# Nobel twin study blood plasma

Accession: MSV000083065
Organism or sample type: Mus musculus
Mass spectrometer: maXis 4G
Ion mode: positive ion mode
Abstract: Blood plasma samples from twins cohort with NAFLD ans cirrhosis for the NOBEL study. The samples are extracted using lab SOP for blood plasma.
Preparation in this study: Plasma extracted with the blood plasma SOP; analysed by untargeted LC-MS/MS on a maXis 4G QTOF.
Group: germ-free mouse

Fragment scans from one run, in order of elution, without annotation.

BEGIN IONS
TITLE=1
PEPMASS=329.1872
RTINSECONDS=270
89.0613 100
124.0817 19
133.0853 42
134.0893 14
144.0790 60
166.0891 40
170.1168 12
177.1109 24
210.1160 37
221.1336 13
END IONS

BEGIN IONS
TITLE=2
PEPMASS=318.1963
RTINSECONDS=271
80.0564 45
89.0608 100
102.0677 39
124.0828 16
133.0855 61
155.1004 18
161.0796 13
177.1130 36
188.0711 30
311.9493 13
END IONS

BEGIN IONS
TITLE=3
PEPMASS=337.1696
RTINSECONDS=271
162.0653 55
169.9944 60
187.0172 57
196.0835 95
207.0583 100
255.0636 75
305.1227 55
315.1568 59
335.1535 94
335.6516 64
END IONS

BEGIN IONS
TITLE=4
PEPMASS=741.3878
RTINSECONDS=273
89.0612 1
133.0869 1
720.4092 1
721.4084 1
737.4293 1
738.4374 1
741.3881 100
END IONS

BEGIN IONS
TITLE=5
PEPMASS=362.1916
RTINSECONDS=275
89.0605 7
122.0694 1
133.0860 8
144.0730 1
166.0900 3
177.1158 1
188.1058 2
359.6863 4
360.1845 5
362.1916 100
END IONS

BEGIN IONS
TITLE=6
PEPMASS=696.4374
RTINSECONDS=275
89.0602 45
90.0631 4
131.0710 4
133.0859 32
177.1136 16
221.1392 6
679.4082 52
680.4104 19
681.4163 7
696.4346 100
END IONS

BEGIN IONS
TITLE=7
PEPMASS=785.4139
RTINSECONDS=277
89.0608 1
764.4366 1
765.4337 1
781.4559 3
782.4703 1
783.4617 1
785.4138 100
END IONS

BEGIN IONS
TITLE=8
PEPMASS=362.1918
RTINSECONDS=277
89.0612 13
99.0495 8
149.0546 7
150.0674 7
152.0665 12
195.0960 8
248.0970 10
339.0477 7
360.6801 17
362.1924 100
END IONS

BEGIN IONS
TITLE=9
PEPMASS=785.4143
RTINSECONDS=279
89.0607 1
723.4482 1
764.4378 1
765.4379 2
781.4564 1
782.4736 1
785.4140 100
END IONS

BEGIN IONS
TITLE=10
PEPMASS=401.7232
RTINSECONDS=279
86.0982 31
89.0605 100
133.0864 57
145.0184 18
177.1112 19
208.0976 25
230.1146 24
271.1275 27
274.1362 18
393.2093 48
END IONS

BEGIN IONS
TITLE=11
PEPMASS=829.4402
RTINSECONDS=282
89.0604 1
133.0861 1
808.4647 1
809.4679 1
825.4843 2
826.4920 2
829.4408 100
END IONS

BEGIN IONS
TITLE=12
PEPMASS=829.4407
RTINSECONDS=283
87.0443 1
89.0602 1
133.0849 1
177.1149 1
542.0686 1
808.4677 2
825.4913 2
826.4918 1
829.4408 100
END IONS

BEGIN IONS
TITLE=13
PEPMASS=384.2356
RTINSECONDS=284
80.0561 16
89.0609 92
102.0683 22
124.0819 22
133.0867 100
146.0939 12
155.1000 35
177.1134 51
199.1258 11
221.1389 16
END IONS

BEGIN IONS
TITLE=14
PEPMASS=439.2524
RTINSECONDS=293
89.0610 100
124.0821 14
133.0862 75
144.0779 34
155.1009 13
166.0916 32
177.1133 24
188.1033 47
210.1154 18
221.1372 14
END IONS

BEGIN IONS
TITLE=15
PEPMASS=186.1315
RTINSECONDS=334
75.0271 8
79.0239 7
99.0631 11
105.9351 7
107.0514 6
127.0949 26
145.1049 44
163.1160 100
181.1265 36
186.1314 18
END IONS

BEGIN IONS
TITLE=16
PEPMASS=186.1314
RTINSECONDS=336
75.0281 14
85.0474 5
107.0525 6
125.1008 6
127.0947 17
145.1036 27
163.1155 100
164.1188 4
181.1248 6
186.1308 12
END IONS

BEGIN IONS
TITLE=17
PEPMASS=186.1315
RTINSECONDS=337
75.0258 6
95.0179 13
97.0643 6
103.0635 5
123.0842 5
127.0929 21
145.1055 38
163.1159 100
181.1296 36
186.1335 23
END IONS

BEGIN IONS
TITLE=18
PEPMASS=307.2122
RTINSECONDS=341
84.0460 20
121.0142 39
137.0085 59
143.1056 20
153.0088 20
171.0130 22
180.0736 23
237.0331 20
305.1587 20
307.2126 100
END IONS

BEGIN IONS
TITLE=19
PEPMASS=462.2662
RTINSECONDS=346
126.0238 21
167.0782 18
225.1591 23
229.1598 23
255.0717 18
320.2454 20
337.2519 25
371.1118 24
427.6998 24
462.2614 100
END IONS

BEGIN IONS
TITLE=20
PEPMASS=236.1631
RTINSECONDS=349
97.0652 12
134.0596 17
136.9376 14
163.0030 22
181.0882 25
184.9798 13
192.0109 14
213.0863 14
215.1117 16
236.1662 100
END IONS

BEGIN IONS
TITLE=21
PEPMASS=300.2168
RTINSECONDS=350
100.0741 32
122.9866 18
128.0709 88
142.0849 31
143.0525 19
162.9988 24
170.0962 19
175.0006 20
272.9389 22
300.2150 100
END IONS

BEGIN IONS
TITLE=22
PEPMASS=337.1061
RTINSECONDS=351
86.0998 19
99.1163 15
116.0663 13
221.0316 11
294.8871 15
309.9347 13
310.9286 18
314.0261 13
329.0923 13
337.1091 100
END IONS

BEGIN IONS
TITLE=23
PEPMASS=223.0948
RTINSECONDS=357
120.9965 2
159.9721 1
163.1121 2
164.9862 4
182.9935 7
184.0015 2
201.0082 6
219.0196 13
220.0214 2
223.0952 100
END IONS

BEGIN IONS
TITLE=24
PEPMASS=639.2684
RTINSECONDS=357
164.9868 16
182.9974 23
201.0070 11
239.0592 23
257.0702 31
275.0803 48
276.0837 8
439.1618 100
440.1694 20
457.1754 25
END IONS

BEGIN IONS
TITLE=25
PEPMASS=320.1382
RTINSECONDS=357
99.0440 50
127.0400 78
128.0430 17
164.9867 36
182.9956 24
183.1038 27
201.0077 22
219.0201 30
257.0719 47
275.0801 100
END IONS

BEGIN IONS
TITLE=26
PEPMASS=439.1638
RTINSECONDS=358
182.9979 16
201.0124 17
237.1109 15
252.0762 13
257.0739 24
263.1394 12
275.0859 24
321.0347 16
402.9682 12
439.1626 100
END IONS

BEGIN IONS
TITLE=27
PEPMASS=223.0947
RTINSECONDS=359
88.0283 11
141.9579 13
160.9874 9
163.0783 9
164.9832 11
181.0846 45
189.1357 10
201.0084 8
219.0169 14
223.0947 100
END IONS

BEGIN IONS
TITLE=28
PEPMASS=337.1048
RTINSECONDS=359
136.0683 12
175.0272 13
201.0047 16
205.0033 12
228.9973 12
229.1442 14
260.9785 10
271.1867 12
335.2181 12
337.1039 100
END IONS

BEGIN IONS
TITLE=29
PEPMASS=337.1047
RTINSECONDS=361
122.0723 10
123.0846 11
146.9407 13
274.9964 9
283.1563 9
284.9510 11
309.1116 9
327.1079 16
335.2153 11
337.1069 100
END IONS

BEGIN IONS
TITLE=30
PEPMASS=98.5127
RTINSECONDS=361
77.9981 94
87.0092 100
96.0111 96
END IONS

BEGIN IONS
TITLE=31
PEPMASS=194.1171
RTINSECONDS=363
97.0646 14
123.0807 17
138.0644 17
145.1100 13
153.9514 24
156.9626 16
159.0668 14
162.9075 13
169.9581 16
194.1164 100
END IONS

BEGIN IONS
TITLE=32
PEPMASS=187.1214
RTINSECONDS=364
107.9507 13
109.1028 13
144.9923 12
145.9684 12
154.0992 19
155.1094 27
163.1183 41
166.0757 14
174.0732 12
187.1206 100
END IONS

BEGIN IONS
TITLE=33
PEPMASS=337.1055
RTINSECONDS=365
95.0862 11
128.9900 12
143.0830 13
181.0923 12
202.0458 11
291.0579 12
302.0241 13
319.2334 13
335.2170 13
337.1046 100
END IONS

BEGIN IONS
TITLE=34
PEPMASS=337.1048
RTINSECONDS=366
135.0488 10
206.0845 10
219.0281 10
226.9629 12
267.0551 11
274.0357 10
289.0033 10
294.1268 10
317.0970 10
337.1071 100
END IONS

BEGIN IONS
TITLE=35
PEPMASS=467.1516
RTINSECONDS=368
166.9496 29
235.1280 27
291.1216 100
291.1628 41
292.1238 56
313.1383 30
324.1288 27
391.0734 29
433.2419 29
435.1661 27
END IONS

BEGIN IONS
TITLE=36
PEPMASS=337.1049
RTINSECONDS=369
175.0353 13
236.8906 14
261.9967 14
263.0082 13
276.9693 13
283.0562 16
331.2159 14
335.1859 17
335.2115 13
337.1032 100
END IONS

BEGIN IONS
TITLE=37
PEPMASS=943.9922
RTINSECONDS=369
125.0626 19
257.1577 19
330.8565 17
472.0690 16
646.5494 16
756.1969 17
773.4201 17
800.7596 15
878.0480 18
943.9932 100
END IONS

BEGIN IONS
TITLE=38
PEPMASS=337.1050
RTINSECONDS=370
126.9864 11
165.0076 11
224.0670 14
240.0280 12
298.9081 13
311.1019 13
313.1025 17
313.2052 20
335.2092 23
337.1037 100
END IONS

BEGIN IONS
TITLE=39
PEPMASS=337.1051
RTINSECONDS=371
114.0548 10
149.9662 8
164.1066 9
169.0947 9
176.0730 10
260.9777 8
264.2282 8
316.1174 10
335.2231 14
337.1011 100
END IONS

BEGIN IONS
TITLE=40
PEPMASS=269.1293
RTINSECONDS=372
95.0850 14
167.0820 14
181.0882 14
196.1155 13
209.1167 13
210.0876 20
226.1073 44
241.1339 16
251.1177 18
269.1276 100
END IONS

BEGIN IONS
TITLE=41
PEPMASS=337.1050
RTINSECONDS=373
86.0985 16
113.9719 17
181.0475 16
188.0421 12
275.1414 12
279.1256 18
298.1021 12
334.7314 12
335.1831 14
337.1031 100
END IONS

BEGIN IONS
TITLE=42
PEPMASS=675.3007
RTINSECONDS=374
283.1437 23
312.1342 15
341.0028 12
343.1606 14
417.1925 15
468.0571 12
505.9127 19
506.2279 100
507.2318 39
508.2383 15
END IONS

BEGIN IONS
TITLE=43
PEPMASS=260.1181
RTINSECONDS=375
113.0588 88
124.0091 72
177.0199 67
180.0550 76
186.0140 72
189.0231 60
195.0758 61
235.1250 100
237.1145 94
239.0467 70
END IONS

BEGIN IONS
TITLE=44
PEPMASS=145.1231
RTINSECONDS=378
103.0755 6
103.9564 13
121.9670 100
123.9631 5
131.9634 30
145.1237 34
END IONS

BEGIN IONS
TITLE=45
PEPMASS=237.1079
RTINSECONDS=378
135.0810 56
136.0854 6
181.0871 100
182.0895 13
237.1084 6
END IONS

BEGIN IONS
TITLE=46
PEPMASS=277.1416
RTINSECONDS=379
117.0734 7
150.9762 7
151.9515 8
161.0813 9
182.0434 8
232.1107 11
238.0296 9
270.9247 8
275.1418 10
277.1399 100
END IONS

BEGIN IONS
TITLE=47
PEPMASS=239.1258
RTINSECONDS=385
123.0797 22
133.1023 16
136.0885 14
163.1110 15
193.1677 26
199.0295 27
217.0391 17
221.1524 60
222.1620 16
239.1284 100
END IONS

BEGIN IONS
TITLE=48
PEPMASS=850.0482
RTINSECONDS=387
120.0796 6
229.1183 8
261.1161 5
353.1238 6
675.9935 5
676.9997 6
807.9178 8
808.0051 100
808.9987 20
850.0412 11
END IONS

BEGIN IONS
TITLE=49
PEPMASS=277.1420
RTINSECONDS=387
97.0681 23
125.0588 21
185.0090 22
201.0477 22
202.0074 20
204.1039 25
219.0569 41
237.1418 26
259.1936 21
277.1451 100
END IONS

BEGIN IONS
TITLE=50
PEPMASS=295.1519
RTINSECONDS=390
109.0630 8
123.0434 8
197.0121 8
199.0640 11
217.0702 11
223.0662 12
238.1190 12
249.0121 9
268.9471 9
295.1514 100
END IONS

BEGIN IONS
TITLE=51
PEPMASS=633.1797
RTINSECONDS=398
287.1400 26
341.1518 25
459.1251 26
483.1390 27
531.1434 60
544.1545 27
550.7528 27
591.1508 25
604.1808 37
633.1805 100
END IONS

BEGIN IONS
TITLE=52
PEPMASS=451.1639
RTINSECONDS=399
275.0630 17
331.1266 60
337.0241 30
369.1848 27
377.0991 19
385.2136 18
393.0849 86
395.0988 73
433.1476 18
451.1679 100
END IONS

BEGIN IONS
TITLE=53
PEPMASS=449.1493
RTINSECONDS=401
150.8942 11
175.0149 22
194.0800 9
319.9337 11
337.0196 35
393.0848 100
394.0689 10
394.0891 13
404.9898 10
449.1463 13
END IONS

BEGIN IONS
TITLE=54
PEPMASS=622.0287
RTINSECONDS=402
227.9282 3
245.9362 4
267.9422 4
285.9532 4
287.9466 4
331.9523 4
351.9599 4
477.9838 5
540.0043 13
622.0286 100
END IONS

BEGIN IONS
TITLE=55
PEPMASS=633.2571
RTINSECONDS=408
239.1157 21
299.1361 53
300.1437 35
327.1344 21
462.2073 27
531.1375 27
581.2365 22
599.2553 31
631.3017 20
633.2540 100
END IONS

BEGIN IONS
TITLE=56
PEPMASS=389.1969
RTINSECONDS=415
107.0516 10
149.0573 9
167.0724 9
195.0689 10
223.0630 14
241.0743 14
269.1469 7
297.1325 12
356.9991 8
389.1937 100
END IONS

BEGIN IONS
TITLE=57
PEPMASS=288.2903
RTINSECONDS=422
84.0823 6
113.0585 5
173.0631 5
187.0301 6
195.1044 6
215.0689 7
219.9948 6
260.1647 6
278.9685 5
288.2894 100
END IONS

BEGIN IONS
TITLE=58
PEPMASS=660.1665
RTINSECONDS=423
485.1502 15
513.1351 16
528.1610 20
531.1385 22
573.1548 32
574.1602 17
618.1453 15
632.1705 38
633.1816 20
660.1676 100
END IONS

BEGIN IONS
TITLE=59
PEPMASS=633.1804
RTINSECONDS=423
233.0704 32
425.8498 17
500.1254 31
514.1348 25
519.1393 22
532.1545 33
573.6506 18
581.2255 20
604.1794 22
633.1764 100
END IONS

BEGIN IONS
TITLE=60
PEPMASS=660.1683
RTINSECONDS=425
204.1293 21
497.1385 28
499.1176 22
526.1420 24
544.1307 22
572.1498 43
574.1527 35
632.1668 57
633.1559 37
660.1760 100
END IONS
